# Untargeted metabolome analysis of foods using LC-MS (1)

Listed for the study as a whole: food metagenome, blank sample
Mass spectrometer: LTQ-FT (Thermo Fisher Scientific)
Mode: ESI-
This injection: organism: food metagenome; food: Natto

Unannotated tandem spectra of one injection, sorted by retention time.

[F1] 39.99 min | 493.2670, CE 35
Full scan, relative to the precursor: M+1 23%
{"mz_values": [179.985,208.096,293.298,369.312,378.280,419.465,431.378,445.436,463.395,475.402],
 "intensity_values": [155,21,56,35,35,87,26,27,999,621]}

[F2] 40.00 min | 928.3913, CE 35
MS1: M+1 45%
{"mz_values": [484.299,511.411,523.300,541.446,559.413,652.337,670.436,688.491,781.353,797.438,840.589,880.483,892.423,897.604,898.477,910.349],
 "intensity_values": [70,41,27,373,52,157,612,24,28,40,36,31,149,53,32,999]}

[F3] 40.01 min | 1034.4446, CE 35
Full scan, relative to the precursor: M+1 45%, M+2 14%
{"mz_values": [645.416,871.346,1015.836,1016.457,1017.493],
 "intensity_values": [28,48,110,999,20]}

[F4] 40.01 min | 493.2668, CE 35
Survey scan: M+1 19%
{"mz_values": [162.986,180.093,208.157,216.052,293.213,369.340,378.269,419.356,431.335,445.266,463.320,475.314],
 "intensity_values": [22,167,22,28,57,26,39,100,34,30,999,637]}

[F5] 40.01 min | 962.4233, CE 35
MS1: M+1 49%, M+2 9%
{"mz_values": [388.349,517.370,538.308,555.354,572.328,627.313,645.406,756.385,773.434,774.458,787.466,791.375,831.503,871.451,888.547,917.181,925.421,926.690,927.546,928.392,943.391,944.469,945.475],
 "intensity_values": [138,31,26,99,22,33,715,35,172,156,71,222,46,126,52,29,20,29,73,34,296,596,999]}

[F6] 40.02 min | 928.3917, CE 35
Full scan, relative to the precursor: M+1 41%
{"mz_values": [484.396,511.389,523.396,541.412,559.400,652.422,670.370,688.509,781.502,797.362,880.482,892.485,897.567,898.674,910.358],
 "intensity_values": [62,51,22,357,39,192,561,27,22,24,28,102,42,44,999]}

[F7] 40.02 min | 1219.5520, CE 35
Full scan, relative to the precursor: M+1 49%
{"mz_values": [907.440,924.389,1139.537,1157.517,1158.562,1175.492,1183.435,1184.471,1201.487,1202.508],
 "intensity_values": [22,21,49,123,26,29,96,43,999,179]}

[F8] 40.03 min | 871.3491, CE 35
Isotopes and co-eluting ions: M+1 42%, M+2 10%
{"mz_values": [853.330],
 "intensity_values": [999]}

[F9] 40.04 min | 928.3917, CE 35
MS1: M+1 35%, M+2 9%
{"mz_values": [484.363,511.400,541.367,559.465,652.437,670.427,688.450,781.322,797.441,840.520,866.571,880.533,892.495,897.523,898.566,909.696,910.393],
 "intensity_values": [56,43,387,50,197,658,35,28,28,29,24,23,126,37,36,131,999]}

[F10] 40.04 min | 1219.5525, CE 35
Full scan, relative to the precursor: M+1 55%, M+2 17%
{"mz_values": [907.422,1139.479,1157.457,1158.552,1175.498,1183.510,1184.518,1201.449,1202.487],
 "intensity_values": [20,59,120,26,30,90,34,999,169]}

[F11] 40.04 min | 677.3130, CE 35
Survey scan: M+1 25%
{"mz_values": [576.359,615.308,633.445,659.311],
 "intensity_values": [30,39,59,999]}

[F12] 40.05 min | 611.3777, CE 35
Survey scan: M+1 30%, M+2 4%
{"mz_values": [510.446,567.443,568.427,593.440],
 "intensity_values": [35,999,294,22]}

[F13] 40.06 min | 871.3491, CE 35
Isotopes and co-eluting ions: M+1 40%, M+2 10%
{"mz_values": [853.355],
 "intensity_values": [999]}

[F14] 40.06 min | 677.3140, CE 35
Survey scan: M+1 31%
{"mz_values": [615.298,633.375,659.316],
 "intensity_values": [29,53,999]}

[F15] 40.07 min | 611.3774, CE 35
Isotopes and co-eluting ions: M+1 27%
{"mz_values": [510.422,567.452,568.450],
 "intensity_values": [34,999,268]}

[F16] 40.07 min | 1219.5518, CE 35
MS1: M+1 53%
{"mz_values": [617.277,1139.549,1157.511,1175.576,1183.542,1184.527,1201.501,1202.522],
 "intensity_values": [22,54,119,26,82,37,999,195]}

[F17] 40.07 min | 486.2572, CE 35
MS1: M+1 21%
{"mz_values": [185.035,187.126,197.186,241.126,244.102,298.245,355.162,356.342,357.345,424.451,442.416,451.186,456.451,468.290],
 "intensity_values": [89,175,20,260,450,54,234,54,46,23,67,65,53,999]}

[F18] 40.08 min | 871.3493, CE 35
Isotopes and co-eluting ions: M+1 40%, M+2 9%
{"mz_values": [853.377],
 "intensity_values": [999]}

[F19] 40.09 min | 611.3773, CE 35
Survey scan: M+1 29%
{"mz_values": [510.411,567.462,568.392],
 "intensity_values": [37,999,311]}

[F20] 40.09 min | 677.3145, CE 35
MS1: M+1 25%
{"mz_values": [615.348,633.398,659.335],
 "intensity_values": [21,44,999]}

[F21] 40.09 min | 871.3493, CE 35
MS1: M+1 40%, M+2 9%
{"mz_values": [853.387,854.321],
 "intensity_values": [999,308]}

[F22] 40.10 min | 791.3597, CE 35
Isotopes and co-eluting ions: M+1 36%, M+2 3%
{"mz_values": [384.160,388.331,517.349,645.408,660.445,747.514,755.380,756.377,772.702,773.469,774.368],
 "intensity_values": [28,58,20,154,23,21,133,94,237,999,857]}

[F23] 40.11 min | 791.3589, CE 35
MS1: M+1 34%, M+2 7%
{"mz_values": [384.322,388.314,517.379,645.451,660.356,755.399,756.399,772.848,773.508,774.442,781.631],
 "intensity_values": [23,58,32,194,28,104,111,395,999,756,21]}

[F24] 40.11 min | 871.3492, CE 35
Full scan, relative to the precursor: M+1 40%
{"mz_values": [853.369,854.335],
 "intensity_values": [999,310]}

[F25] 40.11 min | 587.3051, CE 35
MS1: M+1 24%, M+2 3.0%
{"mz_values": [185.037,237.159,241.119,243.247,283.196,288.281,298.282,301.120,327.280,344.250,345.332,396.258,412.382,440.352,456.229,458.335,463.333,472.453,525.370,542.440,543.361,551.374,552.411,556.173,557.290,568.497,569.314,578.333],
 "intensity_values": [76,27,142,41,123,191,68,102,36,45,396,180,57,57,413,56,39,37,128,104,323,32,41,27,70,240,999,45]}

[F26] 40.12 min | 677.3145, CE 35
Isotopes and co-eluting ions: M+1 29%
{"mz_values": [633.421,659.401,660.360],
 "intensity_values": [37,999,336]}

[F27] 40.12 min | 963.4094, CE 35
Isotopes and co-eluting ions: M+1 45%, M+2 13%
{"mz_values": [645.382,871.380,927.538,945.373,946.416],
 "intensity_values": [48,26,25,999,39]}

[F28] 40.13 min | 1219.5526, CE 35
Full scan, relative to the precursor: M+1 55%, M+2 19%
{"mz_values": [1139.470,1157.428,1183.484,1201.430],
 "intensity_values": [67,127,98,999]}

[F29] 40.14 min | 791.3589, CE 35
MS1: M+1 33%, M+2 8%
{"mz_values": [384.286,388.334,517.379,645.427,755.504,756.494,772.750,773.449,774.392,781.608],
 "intensity_values": [21,54,28,172,138,101,345,999,892,27]}

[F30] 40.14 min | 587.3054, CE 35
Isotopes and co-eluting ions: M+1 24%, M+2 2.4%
{"mz_values": [185.077,225.164,227.060,241.220,243.102,244.111,283.259,288.260,298.182,300.088,301.253,327.178,344.244,345.321,396.370,412.254,440.280,456.353,458.408,463.363,525.415,542.491,543.392,552.383,557.317,568.405,569.355,578.430],
 "intensity_values": [59,27,25,132,29,21,132,194,89,43,59,47,93,426,177,47,53,363,37,25,112,90,235,23,36,216,999,26]}

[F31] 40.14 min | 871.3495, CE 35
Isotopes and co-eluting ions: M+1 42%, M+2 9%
{"mz_values": [853.377,854.371],
 "intensity_values": [999,365]}

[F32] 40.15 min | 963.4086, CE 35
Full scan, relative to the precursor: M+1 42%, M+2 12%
{"mz_values": [645.481,945.353,946.454],
 "intensity_values": [42,999,25]}

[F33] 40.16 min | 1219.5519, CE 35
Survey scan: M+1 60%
{"mz_values": [1139.459,1157.029,1157.638,1183.478,1201.427],
 "intensity_values": [55,26,104,76,999]}

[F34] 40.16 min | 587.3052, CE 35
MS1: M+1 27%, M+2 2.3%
{"mz_values": [185.150,241.204,243.166,244.123,283.112,288.181,298.282,301.216,327.167,344.188,345.219,396.347,412.296,440.328,456.308,458.277,463.330,524.849,525.472,542.335,543.373,551.466,552.372,557.445,568.431,569.374,578.484],
 "intensity_values": [69,188,57,30,197,258,115,98,33,90,482,217,73,28,389,75,35,22,119,55,292,20,32,26,158,999,45]}

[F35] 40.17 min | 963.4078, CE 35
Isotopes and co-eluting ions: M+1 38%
{"mz_values": [645.413,871.545,927.458,945.368,946.398],
 "intensity_values": [39,23,22,999,23]}

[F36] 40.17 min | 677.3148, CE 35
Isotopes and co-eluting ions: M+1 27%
{"mz_values": [633.358,659.373,660.351],
 "intensity_values": [26,999,399]}

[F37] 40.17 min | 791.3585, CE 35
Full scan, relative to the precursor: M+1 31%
{"mz_values": [384.312,388.236,517.392,645.382,646.529,755.469,756.405,757.401,773.419,774.368,775.408],
 "intensity_values": [23,32,21,106,62,80,117,38,703,999,358]}

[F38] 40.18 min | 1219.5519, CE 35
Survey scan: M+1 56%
{"mz_values": [1139.489,1156.920,1157.537,1183.438,1201.410,1202.357],
 "intensity_values": [55,24,112,80,999,20]}

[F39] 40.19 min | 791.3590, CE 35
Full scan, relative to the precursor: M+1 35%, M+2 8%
{"mz_values": [388.295,517.355,645.424,646.459,755.509,756.446,757.415,773.458,774.417,775.396],
 "intensity_values": [53,22,111,46,68,99,36,642,999,279]}

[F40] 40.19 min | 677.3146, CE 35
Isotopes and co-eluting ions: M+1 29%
{"mz_values": [633.418,659.392,660.323],
 "intensity_values": [28,999,311]}

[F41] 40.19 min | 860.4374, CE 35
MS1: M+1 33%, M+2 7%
{"mz_values": [798.402,816.527,842.488],
 "intensity_values": [50,39,999]}

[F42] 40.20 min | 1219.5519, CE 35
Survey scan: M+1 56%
{"mz_values": [1140.473,1158.517,1159.550,1184.457,1185.496,1202.499,1203.525],
 "intensity_values": [36,94,22,77,24,999,145]}

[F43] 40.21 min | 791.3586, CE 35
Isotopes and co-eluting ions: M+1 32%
{"mz_values": [388.392,517.389,645.370,646.472,755.436,756.438,757.462,773.545,774.408,775.390],
 "intensity_values": [54,25,166,38,93,127,30,961,999,304]}

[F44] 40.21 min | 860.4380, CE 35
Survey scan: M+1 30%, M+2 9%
{"mz_values": [512.063,798.345,816.458,824.398,842.398,843.148],
 "intensity_values": [38,68,45,35,999,22]}

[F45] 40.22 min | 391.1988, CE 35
{"mz_values": [164.079,226.158,244.101,373.311,374.196],
 "intensity_values": [67,999,28,29,326]}

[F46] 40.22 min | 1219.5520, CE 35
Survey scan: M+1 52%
{"mz_values": [1140.479,1158.518,1184.513,1185.581,1202.461,1203.460],
 "intensity_values": [47,99,77,21,999,75]}

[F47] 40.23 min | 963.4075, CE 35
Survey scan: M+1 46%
{"mz_values": [646.447,872.421,928.461,945.423,946.457],
 "intensity_values": [22,26,26,814,999]}

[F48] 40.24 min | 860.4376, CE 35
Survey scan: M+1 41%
{"mz_values": [512.280,798.452,815.540,816.594,842.392],
 "intensity_values": [27,60,25,29,999]}

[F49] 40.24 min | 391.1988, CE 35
{"mz_values": [164.049,226.067,244.011,373.117,374.172],
 "intensity_values": [63,999,26,22,353]}

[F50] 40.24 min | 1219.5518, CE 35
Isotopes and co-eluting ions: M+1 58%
{"mz_values": [1140.450,1158.468,1184.511,1202.477,1203.471],
 "intensity_values": [39,93,86,999,109]}

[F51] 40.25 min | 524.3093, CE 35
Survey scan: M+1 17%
{"mz_values": [379.358,391.355,409.391,434.411,480.351,494.444,506.374],
 "intensity_values": [129,44,537,37,272,999,102]}
